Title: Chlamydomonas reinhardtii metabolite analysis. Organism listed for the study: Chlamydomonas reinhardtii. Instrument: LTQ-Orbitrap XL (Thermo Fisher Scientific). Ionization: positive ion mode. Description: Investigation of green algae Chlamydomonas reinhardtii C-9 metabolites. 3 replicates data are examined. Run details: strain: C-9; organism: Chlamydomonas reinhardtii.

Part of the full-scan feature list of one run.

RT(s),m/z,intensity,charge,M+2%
2081,220.9345,1.1e5,-,-
2081,249.2059,1.0e5,-,-
2081,217.9983,9.8e4,-,-
2081,232.1695,8.3e4,-,-
2081,209.9459,7.3e4,-,-
2081,158.9637,6.3e4,-,-
2081,688.8292,4.9e4,-,-
2081,580.8009,4.8e4,-,-
2081,207.1590,4.7e4,-,-
2081,191.0406,4.3e4,-,-
2081,163.0457,4.3e4,-,-
2081,1685.1949,3.6e4,-,-
2081,917.4349,3.5e4,3,-
2081,709.8354,3.5e4,-,-
2084,176.9718,1.3e5,-,-
2084,1120.7296,7.4e4,-,-
2084,367.9244,7.2e4,-,-
2084,209.6239,4.3e4,-,-
2084,235.1686,3.6e4,-,-
2084,894.8933,3.4e4,-,-
2087,688.3283,1.3e5,-,-
2087,490.2302,7.2e4,3,-
2087,368.1753,5.5e4,-,-
2087,247.6452,3.3e4,-,-
2090,1175.5988,7.0e4,-,-
2090,710.0863,5.7e4,-,-
2090,1880.9553,5.4e4,-,-
2090,1347.9740,3.6e4,-,-
2090,606.9199,3.4e4,-,-
2090,1685.6984,3.3e4,-,-
2090,185.1147,3.2e4,-,-
2093,1344.3995,1.5e5,-,-
2093,1176.3499,1.5e5,-,-
2093,1045.6447,1.4e5,-,-
2093,1176.4750,1.3e5,-,-
2093,428.2088,1.1e5,-,-
2093,526.9535,9.4e4,-,-
2093,195.9934,8.5e4,-,-
2093,176.0134,7.7e4,-,-
2093,580.5501,5.9e4,-,-
